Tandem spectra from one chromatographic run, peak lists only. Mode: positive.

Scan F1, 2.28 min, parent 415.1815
peak_mz	norm. int.
155.0676	100
205.1074	37
173.0781	24
413.1105	23
413.2100	22
413.1840	22
99.0420	21
191.0901	20
203.0937	19
396.1241	18
190.0872	16
156.0666	16
413.1546	15
137.1373	14

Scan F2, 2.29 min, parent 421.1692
peak_mz	norm. int.
421.1683	100
403.1556	14
359.1846	11
364.1683	11
204.0660	10
402.1339	9
419.2464	8
401.1205	8
364.1289	8
197.0590	7
234.0013	7
265.0994	7
274.1028	7
374.1226	7

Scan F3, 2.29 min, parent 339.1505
peak_mz	norm. int.
198.0677	100
194.0778	82
239.1006	75
174.0889	65
321.1521	62
337.1444	61
337.1816	60
182.0826	56
180.0685	53
318.8173	48
208.0976	47
249.1194	47
295.1514	46
337.1165	45

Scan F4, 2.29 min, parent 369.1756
peak_mz	norm. int.
369.1776	100
367.1782	18
239.1142	7
310.1343	7
321.1417	6
350.1194	6
245.0867	6
188.0704	6
280.1230	5
281.0915	5
249.1201	5
350.1694	5
224.1359	5
232.0982	5

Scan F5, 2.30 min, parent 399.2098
peak_mz	norm. int.
399.2123	100
155.0655	15
397.2034	12
187.1013	10
191.0892	9
382.1443	7
127.0728	7
364.1424	7
366.0775	6
120.0652	6
254.1097	6
397.2418	6
208.0987	5
381.1013	5

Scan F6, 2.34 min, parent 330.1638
peak_mz	norm. int.
103.0372	100
265.1262	81
311.1320	51
191.0892	25
147.0633	15
266.1296	15
275.1085	15
312.1358	12
328.1583	12
163.0945	10
235.1163	9
103.0737	9
87.0425	8
207.1203	6

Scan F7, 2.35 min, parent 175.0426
peak_mz	norm. int.
175.0417	100
146.0398	24
155.0449	16
126.0425	5
133.0333	3
117.0419	3
115.0059	2
159.0335	2
107.0154	1
86.9725	1
124.0226	1
114.9689	1
98.0095	1
103.0356	1

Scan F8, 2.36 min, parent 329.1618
peak_mz	norm. int.
265.1265	100
103.0372	95
311.1321	68
191.0896	28
147.0635	18
266.1294	12
163.0946	11
103.0731	11
235.1151	10
312.1358	9
87.0424	8
119.0682	6
207.1207	6
209.1004	6

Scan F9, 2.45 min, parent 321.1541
peak_mz	norm. int.
321.1541	100
203.0899	29
221.1028	20
319.1644	14
182.0802	10
204.0937	10
319.1158	6
135.0623	5
186.0897	5
175.0975	5
302.0946	5
185.0809	4
303.1424	4
164.0703	4

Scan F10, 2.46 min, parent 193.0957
peak_mz	norm. int.
193.0949	100
125.0694	65
126.0721	9
177.0758	7
135.9397	6
97.0511	5
135.0426	5
152.0339	4
190.0838	4
180.0226	4
134.0967	4
96.0483	4
164.1136	3

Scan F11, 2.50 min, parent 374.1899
peak_mz	norm. int.
103.0372	100
355.1585	56
309.1526	50
147.0633	25
235.1156	24
279.1421	23
319.1346	23
372.1846	20
191.0897	20
356.1624	17
310.1570	11
87.0427	7
133.0840	7
103.0730	7

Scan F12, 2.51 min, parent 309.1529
peak_mz	norm. int.
103.0369	100
103.0730	36
147.0630	28
307.1610	17
207.1225	14
191.0878	11
133.0836	10
87.0430	10
163.0972	7
235.1115	7
104.0782	7
147.1014	7
104.0411	6
211.1067	5

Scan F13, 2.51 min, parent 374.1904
peak_mz	norm. int.
103.0371	100
355.1581	52
309.1529	42
319.1349	26
147.0630	22
235.1156	20
279.1424	20
372.1855	17
191.0893	17
356.1623	15
310.1564	10
87.0424	9
163.0947	7
133.0845	7

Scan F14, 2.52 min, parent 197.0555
peak_mz	norm. int.
197.0554	100
168.0530	33
146.0398	10
139.0498	7
133.0311	6
155.0467	3
126.0428	3
148.0544	2
169.0571	2
159.0478	1

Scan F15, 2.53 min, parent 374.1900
peak_mz	norm. int.
103.0373	100
355.1585	57
309.1529	45
319.1351	27
147.0634	23
279.1423	23
235.1159	21
372.1848	20
191.0893	19
356.1614	16
310.1558	11
87.0426	8
133.0842	7
89.0582	7

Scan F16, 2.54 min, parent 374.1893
peak_mz	norm. int.
103.0374	100
355.1589	61
309.1524	48
319.1348	29
147.0636	25
235.1150	23
279.1420	21
372.1852	20
191.0892	18
356.1615	16
310.1557	10
87.0428	8
103.0734	8
133.0842	6

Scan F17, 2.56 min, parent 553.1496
peak_mz	norm. int.
473.1966	100
553.1539	40
551.1992	21
474.2032	16
398.0732	10
397.1156	9
550.2076	8
551.2977	8
176.0684	7
551.1587	7
532.1862	7
178.1215	7
472.9570	6
186.1099	6

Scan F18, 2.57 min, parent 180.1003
peak_mz	norm. int.
180.0996	100
101.0574	13
80.0484	8
150.0802	2
78.9370	2
83.0460	2
113.9601	2
129.1026	1
162.0950	1
136.0746	1
142.0153	1
157.9592	1
151.0930	1
161.0567	1

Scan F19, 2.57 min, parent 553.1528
peak_mz	norm. int.
473.1949	100
553.1515	87
474.1991	54
551.2531	17
324.1199	16
196.0634	15
535.1972	13
550.2601	13
214.0638	12
448.8113	12
148.0787	9
322.7605	9
396.1458	9
550.2286	9

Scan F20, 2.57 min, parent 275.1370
peak_mz	norm. int.
275.1371	100
184.0737	17
273.2315	12
182.0589	11
115.0878	10
210.1025	10
181.0611	10
113.0614	9
240.0639	9
137.0434	8
212.0747	8
217.1036	8
239.1662	8
246.0670	8

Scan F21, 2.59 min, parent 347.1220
peak_mz	norm. int.
347.1256	100
287.1025	15
301.1192	14
170.0918	12
345.1571	12
226.0774	11
331.1246	11
241.0925	11
110.0616	10
319.1212	10
330.0990	10
268.0981	10
183.0672	7
210.0951	7

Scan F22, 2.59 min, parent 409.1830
peak_mz	norm. int.
407.1858	100
409.1827	23
349.1802	9
319.1364	6
289.1515	6
275.1071	5
261.1276	4

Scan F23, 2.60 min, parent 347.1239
peak_mz	norm. int.
347.1210	100
283.1079	14
345.1620	11
286.1057	10
331.1263	10
287.1009	9
303.0925	9
215.1061	8
294.0772	8
164.0708	8
280.1345	8
184.0750	7
170.0897	7
279.1195	7

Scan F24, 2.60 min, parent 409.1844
peak_mz	norm. int.
407.1878	100
349.1821	13

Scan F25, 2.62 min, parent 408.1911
peak_mz	norm. int.
408.1916	100
349.1820	48
350.1839	7

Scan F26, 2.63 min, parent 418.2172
peak_mz	norm. int.
103.0372	100
399.1847	77
353.1793	48
416.2115	45
363.1610	29
191.0893	26
235.1156	25
147.0633	23
400.1877	16
279.1423	13
323.1684	11
354.1819	9
133.0841	9
89.0583	7

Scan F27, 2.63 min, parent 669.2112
peak_mz	norm. int.
271.0304	100
399.1848	66
156.0096	49
103.0371	16
353.1796	16
400.1874	10
272.0331	10
273.0253	7
191.0891	7
235.1161	5
147.0634	4

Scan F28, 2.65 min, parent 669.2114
peak_mz	norm. int.
271.0303	100
399.1852	58
156.0095	45
103.0371	15
353.1790	12
400.1880	12
272.0320	12
273.0268	9
147.0634	5
191.0902	5
235.1164	4

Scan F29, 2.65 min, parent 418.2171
peak_mz	norm. int.
103.0372	100
399.1850	79
353.1790	51
416.2114	46
363.1611	28
191.0894	26
235.1158	23
147.0634	23
400.1881	16
279.1421	14
323.1678	11
354.1832	10
133.0838	9
87.0424	7

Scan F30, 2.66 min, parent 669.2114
peak_mz	norm. int.
271.0304	100
399.1846	72
156.0094	42
103.0372	17
353.1801	15
400.1894	12
273.0258	10
272.0346	8
191.0886	6
235.1151	5
157.0119	4

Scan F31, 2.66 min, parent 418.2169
peak_mz	norm. int.
103.0372	100
399.1851	72
353.1792	46
416.2118	41
363.1617	31
191.0896	25
235.1159	22
147.0633	21
400.1884	15
279.1419	12
323.1692	9
354.1826	8
133.0845	8
89.0582	7

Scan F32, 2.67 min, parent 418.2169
peak_mz	norm. int.
103.0372	100
399.1850	93
353.1786	59
416.2112	57
191.0893	35
235.1156	29
147.0632	25
363.1606	23
400.1882	21
279.1418	16
323.1683	12
354.1831	11
163.0941	8
133.0840	7

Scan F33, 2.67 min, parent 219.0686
peak_mz	norm. int.
219.0691	100
190.0661	42
168.0524	21
161.0633	16
139.0500	12
126.0423	8
146.0385	8
181.0608	5
181.0427	4
159.0480	4
192.0571	3
133.0291	3
148.0571	2
102.0907	2

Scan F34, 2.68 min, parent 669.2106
peak_mz	norm. int.
271.0307	100
399.1843	49
156.0092	30
272.0329	22
655.3314	17
400.1908	16
353.1818	13
273.0251	12
401.1921	10
89.0587	6
133.0870	6
163.0921	6
655.5520	5
354.1827	5

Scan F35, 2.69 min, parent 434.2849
peak_mz	norm. int.
415.2533	100
432.2802	33
133.0841	30
416.2553	25
89.0582	23
177.1107	18
221.1351	6
417.2611	4

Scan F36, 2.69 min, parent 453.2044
peak_mz	norm. int.
453.2099	100
451.2099	81
451.1829	57
363.1605	39
438.1314	15
142.0838	13
433.1770	12
326.1192	12
293.0622	10
249.1441	9
405.1273	9
424.1642	9
157.0496	9
174.0473	9

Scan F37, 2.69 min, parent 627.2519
peak_mz	norm. int.
624.0381	100
625.2528	23
417.1711	15
624.2821	14
527.2985	14
418.1758	13
525.2820	12
147.0434	12
438.1764	10
540.1990	10
624.1224	10
301.1281	10
450.7548	10
457.9940	10

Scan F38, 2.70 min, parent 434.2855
peak_mz	norm. int.
415.2531	100
432.2795	36
133.0839	34
89.0579	28
416.2575	22
177.1101	21
221.1373	8
417.2567	5
371.2279	4

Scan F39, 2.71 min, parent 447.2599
peak_mz	norm. int.
429.2316	100
103.0371	39
430.2350	28
133.0838	25
89.0582	23
447.2620	13
177.1103	12
235.1156	11
191.0899	11
87.0420	10
147.0636	10
393.2090	9
221.1365	7
131.0685	6

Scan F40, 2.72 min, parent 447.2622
peak_mz	norm. int.
429.2317	100
103.0373	33
133.0841	24
430.2371	23
89.0582	19
177.1108	12
447.2628	12
235.1155	8
191.0894	7
147.0630	7
221.1367	6
393.2077	5
175.0943	5
87.0424	5

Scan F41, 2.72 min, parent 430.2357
peak_mz	norm. int.
415.2518	100
133.0840	60
89.0581	46
177.1108	28
103.0370	27
221.1353	11
416.2561	10
147.0629	6
430.2360	6
87.0420	5
265.1640	5
235.1153	5
131.0688	4

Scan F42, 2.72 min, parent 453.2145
peak_mz	norm. int.
451.2137	100
393.2076	12
453.2165	5

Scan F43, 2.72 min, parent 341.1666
peak_mz	norm. int.
198.0751	100
180.0644	72
138.0520	13
341.1647	12
126.0907	8
199.0766	7
152.0669	7
323.1529	7
181.0618	6
289.1631	5
296.1266	5
281.1091	4

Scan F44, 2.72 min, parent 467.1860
peak_mz	norm. int.
465.1934	100
407.1866	20
467.1913	7
408.1900	5
349.1817	4

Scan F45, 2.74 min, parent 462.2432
peak_mz	norm. int.
103.0373	100
443.2112	65
460.2378	60
407.1884	32
397.2057	32
235.1155	25
191.0895	23
147.0630	20
444.2148	14
133.0840	10
279.1422	9
89.0580	9
323.1669	8
349.1813	8

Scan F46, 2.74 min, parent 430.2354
peak_mz	norm. int.
133.0839	100
103.0371	97
89.0581	86
415.2526	49
177.1107	48
235.1151	22
430.2350	20
191.0891	19
147.0627	19
87.0421	15
221.1349	15
175.0941	13
131.0683	11
279.1427	11

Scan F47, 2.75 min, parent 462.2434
peak_mz	norm. int.
103.0373	100
443.2117	61
460.2383	57
407.1875	33
397.2054	31
235.1157	24
147.0634	22
191.0894	21
444.2151	13
133.0835	10
279.1422	9
89.0581	8
87.0424	8
349.1826	8

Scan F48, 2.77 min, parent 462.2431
peak_mz	norm. int.
103.0372	100
443.2116	60
460.2383	57
407.1880	30
397.2053	29
235.1156	24
191.0898	21
147.0632	19
444.2151	13
133.0843	9
279.1424	9
87.0423	8
89.0582	8
349.1826	8

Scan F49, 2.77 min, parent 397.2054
peak_mz	norm. int.
103.0375	100
103.0742	37
147.1007	21
339.1983	16
191.0876	16
133.0830	15
87.0394	11
191.1266	11
177.1078	10
147.0614	10
89.0582	10
235.1156	8
104.0406	8
99.0415	8

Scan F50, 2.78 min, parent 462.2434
peak_mz	norm. int.
103.0373	100
443.2118	60
460.2381	59
407.1876	31
397.2057	30
235.1156	24
191.0894	21
147.0636	21
444.2150	12
133.0842	10
89.0579	9
279.1427	9
349.1826	8
87.0426	8

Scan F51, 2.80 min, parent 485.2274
peak_mz	norm. int.
482.2653	100
483.2687	28
423.2286	20
482.1775	10
424.2329	10
485.2312	7
483.1642	7
180.0990	7
482.1361	4

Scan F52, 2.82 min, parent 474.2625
peak_mz	norm. int.
459.2795	100
133.0836	96
103.0373	92
89.0580	74
177.1107	64
474.2613	19
147.0630	18
235.1149	18
87.0422	17
131.0679	16
221.1365	16
460.2811	15
191.0885	11
175.0919	11

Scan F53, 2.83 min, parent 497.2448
peak_mz	norm. int.
495.2405	100
437.2355	11
497.2455	5

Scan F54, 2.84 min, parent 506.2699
peak_mz	norm. int.
504.2648	100
103.0371	98
487.2382	64
451.2143	34
235.1160	24
441.2323	22
191.0894	22
147.0632	21
488.2411	13
133.0840	12
279.1419	11
393.2084	11
89.0581	10
87.0423	8

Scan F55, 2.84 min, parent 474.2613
peak_mz	norm. int.
103.0374	100
133.0845	88
89.0580	63
177.1092	45
474.2615	21
147.0636	21
459.2789	17
191.0899	16
235.1155	14
221.1349	13
87.0422	13
131.0689	10
207.1221	8
175.0947	8

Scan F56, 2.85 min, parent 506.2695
peak_mz	norm. int.
103.0372	100
504.2653	97
487.2384	64
451.2143	38
235.1161	24
191.0892	24
441.2325	23
147.0635	20
488.2417	13
279.1418	13
393.2086	12
133.0842	11
89.0581	10
87.0426	9

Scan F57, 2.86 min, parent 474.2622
peak_mz	norm. int.
103.0376	100
133.0838	96
89.0580	70
177.1109	57
235.1152	35
474.2635	21
147.0654	19
221.1381	16
191.0888	15
87.0429	14
175.0933	14
459.2776	13
131.0668	9
134.0871	7

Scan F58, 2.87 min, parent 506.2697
peak_mz	norm. int.
504.2648	100
103.0372	98
487.2380	66
451.2147	35
235.1157	26
441.2322	25
191.0895	24
147.0633	20
488.2412	15
279.1419	13
393.2084	12
133.0837	12
89.0582	9
323.1688	8

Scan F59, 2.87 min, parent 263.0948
peak_mz	norm. int.
263.0951	100
203.0749	15
168.0537	13
181.0600	12
225.0863	12
234.0935	11
146.0396	8
212.0812	7
190.0682	7
159.0495	7
240.0926	5
161.0607	4
233.0694	4
139.0509	3

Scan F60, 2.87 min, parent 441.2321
peak_mz	norm. int.
103.0368	100
103.0747	71
147.0997	34
235.1146	29
87.0415	25
191.0927	22
147.0641	19
397.1996	18
166.0844	13
177.1098	12
236.1187	12
89.0563	12
439.1886	10
331.1296	9

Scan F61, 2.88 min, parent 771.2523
peak_mz	norm. int.
487.2382	100
103.0372	17
285.0165	17
156.0097	13
488.2366	12
235.1149	9
287.0168	8
441.2372	7
147.0630	7
191.0891	6
279.1413	5

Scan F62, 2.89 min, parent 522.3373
peak_mz	norm. int.
503.3053	100
520.3317	84
89.0577	44
133.0840	41
177.1100	24
504.3099	20
221.1364	6
505.3087	6
265.1620	4
522.3339	4

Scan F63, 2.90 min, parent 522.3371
peak_mz	norm. int.
503.3052	100
520.3325	89
133.0834	43
89.0581	38
504.3077	23
177.1105	18
522.3371	7
221.1351	7
505.3111	5
265.1633	5
134.0879	4

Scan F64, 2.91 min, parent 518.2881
peak_mz	norm. int.
133.0841	100
103.0370	99
89.0583	72
503.3048	56
177.1099	45
235.1161	23
518.2880	23
191.0895	20
147.0629	18
87.0426	17
221.1364	15
131.0685	12
265.1620	10
207.1205	10

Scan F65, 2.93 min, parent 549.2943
peak_mz	norm. int.
103.0372	100
531.2645	58
549.2947	42
495.2406	29
147.0634	20
235.1156	19
191.0896	17
532.2681	15
485.2590	15
133.0841	12
437.2348	11
279.1419	10
89.0582	9
87.0427	8

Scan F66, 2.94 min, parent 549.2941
peak_mz	norm. int.
103.0372	100
531.2643	65
549.2947	43
495.2403	32
235.1157	22
147.0633	21
191.0893	19
485.2590	17
532.2686	16
133.0842	15
279.1419	12
437.2353	11
89.0583	9
323.1684	9

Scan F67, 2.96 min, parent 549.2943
peak_mz	norm. int.
103.0372	100
531.2644	58
549.2939	40
495.2411	33
235.1155	20
147.0634	20
191.0897	18
532.2682	15
485.2586	14
133.0841	14
437.2353	11
89.0582	11
279.1418	11
87.0424	9

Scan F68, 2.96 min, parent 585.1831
peak_mz	norm. int.
585.1844	100
249.0420	18
469.1655	16
205.0152	15
527.1760	11
583.2914	11
363.1046	10
293.0694	9
337.0943	9
583.1890	9
263.0309	9
483.1493	9
248.0316	8
319.0772	8

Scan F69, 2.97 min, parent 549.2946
peak_mz	norm. int.
103.0373	100
531.2646	64
549.2947	47
495.2409	26
235.1158	22
147.0634	21
191.0892	19
485.2578	18
532.2681	17
133.0839	16
89.0580	12
279.1419	12
437.2358	10
87.0425	8

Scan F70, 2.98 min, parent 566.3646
peak_mz	norm. int.
564.3596	100
547.3331	72
133.0841	31
89.0581	28
548.3353	16
177.1095	14
566.3615	6
549.3407	4
221.1353	4

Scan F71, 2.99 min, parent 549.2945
peak_mz	norm. int.
103.0374	100
531.2648	69
549.2950	46
495.2418	28
235.1161	21
147.0630	19
133.0842	19
532.2681	17
485.2588	16
89.0580	16
191.0894	16
279.1422	11
437.2362	10
177.1104	9

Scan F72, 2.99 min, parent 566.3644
peak_mz	norm. int.
564.3589	100
547.3325	66
133.0840	36
89.0582	30
548.3347	17
177.1108	15
566.3618	5
549.3405	4

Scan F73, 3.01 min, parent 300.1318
peak_mz	norm. int.
300.1327	100
168.0539	17
225.0866	16
251.0778	13
249.1161	12
205.0927	12
189.0413	11
203.0802	10
227.1045	10
183.0733	10
173.0811	9
159.0368	9
233.0711	8
196.0905	8

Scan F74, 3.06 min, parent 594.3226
peak_mz	norm. int.
592.3175	100
103.0373	40
575.2899	23
539.2675	20
147.0639	9
133.0842	7
481.2616	7
235.1157	6
191.0900	6
576.2952	6
594.3220	6
89.0581	5
529.2841	4

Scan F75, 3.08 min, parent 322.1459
peak_mz	norm. int.
322.1438	100
168.0535	32
146.0393	30
159.0486	22
89.0583	15
103.0373	11
210.1201	11
144.0768	10
151.0627	9
303.1378	9
190.0697	9
182.0815	8
140.0527	8
181.0594	8

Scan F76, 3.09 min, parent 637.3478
peak_mz	norm. int.
103.0373	100
637.3477	82
583.2944	44
619.3176	42
147.0636	21
133.0841	17
525.2883	15
235.1153	14
191.0896	14
620.3203	13
89.0581	12
87.0427	8
131.0690	8
584.2975	7

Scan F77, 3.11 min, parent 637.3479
peak_mz	norm. int.
103.0372	100
637.3478	73
583.2941	39
619.3186	35
147.0635	23
133.0841	17
89.0580	13
235.1155	12
620.3218	12
191.0891	12
525.2877	11
87.0427	9
131.0685	8
163.0948	7

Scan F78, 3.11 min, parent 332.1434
peak_mz	norm. int.
332.1446	100
295.0943	61
330.1376	52
253.0860	41
211.0721	32
277.0896	25
103.0369	21
162.0603	13
278.0899	13
233.0629	12
121.0261	11
205.0625	11
296.0923	11
287.0950	11

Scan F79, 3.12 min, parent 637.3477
peak_mz	norm. int.
103.0373	100
637.3473	85
619.3179	42
583.2946	35
147.0635	23
133.0841	18
235.1162	14
620.3202	13
191.0898	12
525.2876	11
89.0580	11
131.0685	8
163.0947	8
87.0424	8

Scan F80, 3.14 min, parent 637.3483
peak_mz	norm. int.
103.0371	100
637.3472	86
619.3170	43
583.2938	41
147.0636	22
133.0838	18
89.0583	14
620.3218	14
525.2881	13
235.1155	12
191.0888	12
131.0678	8
584.2969	8
177.1097	8

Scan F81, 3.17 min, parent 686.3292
peak_mz	norm. int.
686.3297	100
627.3201	57
628.3242	17
569.3140	16
570.3165	4
683.3779	4
629.3234	3

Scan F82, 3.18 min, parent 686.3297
peak_mz	norm. int.
686.3297	100
627.3206	57
628.3237	18
569.3136	15
570.3172	4
629.3262	4
683.3812	4

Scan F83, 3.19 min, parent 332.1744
peak_mz	norm. int.
103.0370	100
103.0735	47
87.0421	39
133.0845	34
89.0581	27
146.0934	23
168.1055	21
124.0788	21
102.0671	15
131.0690	15
80.0535	14
162.0856	13
140.0745	12
177.1112	12

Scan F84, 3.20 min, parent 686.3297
peak_mz	norm. int.
686.3299	100
627.3208	58
628.3239	18
569.3148	16
570.3163	5
629.3245	4
683.3796	4

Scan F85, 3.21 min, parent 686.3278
peak_mz	norm. int.
686.3292	100
627.3204	49
569.3140	15
628.3222	14
683.3815	4
570.3166	4
629.3217	2

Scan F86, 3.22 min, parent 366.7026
peak_mz	norm. int.
103.0375	100
89.0580	51
144.0751	37
133.0828	36
195.0901	32
151.0639	32
103.0741	30
188.1021	23
147.0621	23
232.1277	17
173.0785	15
254.1434	14
163.0960	14
131.0693	14

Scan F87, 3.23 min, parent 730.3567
peak_mz	norm. int.
730.3564	100
671.3463	61
672.3508	19
613.3414	17
614.3436	5
673.3511	4
727.4036	3

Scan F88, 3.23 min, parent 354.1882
peak_mz	norm. int.
103.0373	100
87.0425	40
103.0730	26
133.0837	25
89.0576	25
124.0779	20
146.0914	20
177.1101	15
140.0739	15
102.0662	14
162.0876	13
131.0677	12
147.0625	8
168.1042	8

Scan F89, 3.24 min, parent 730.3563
peak_mz	norm. int.
730.3572	100
671.3475	53
672.3505	16
613.3412	12
614.3446	4
727.4043	4
673.3520	4
726.4069	2

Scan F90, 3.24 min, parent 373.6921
peak_mz	norm. int.
103.0370	100
195.0912	41
173.0783	31
217.1063	26
147.0644	20
151.0663	19
87.0427	18
103.0742	16
89.0586	15
133.0856	15
181.0594	15
261.1300	12
203.0750	12
239.1159	12

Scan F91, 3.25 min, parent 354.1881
peak_mz	norm. int.
103.0373	100
87.0425	34
133.0833	30
89.0580	29
103.0732	29
146.0916	20
177.1089	17
124.0795	16
102.0660	13
140.0731	13
162.0889	12
80.0525	11
117.0718	8
184.1010	8

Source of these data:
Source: Homo sapiens
Acquired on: maXis
Study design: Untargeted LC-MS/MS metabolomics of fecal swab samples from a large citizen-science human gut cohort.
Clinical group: unhealthy (not otherwise specified)
Extract: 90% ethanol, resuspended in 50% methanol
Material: feces
Data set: AmericanGut3K dataset
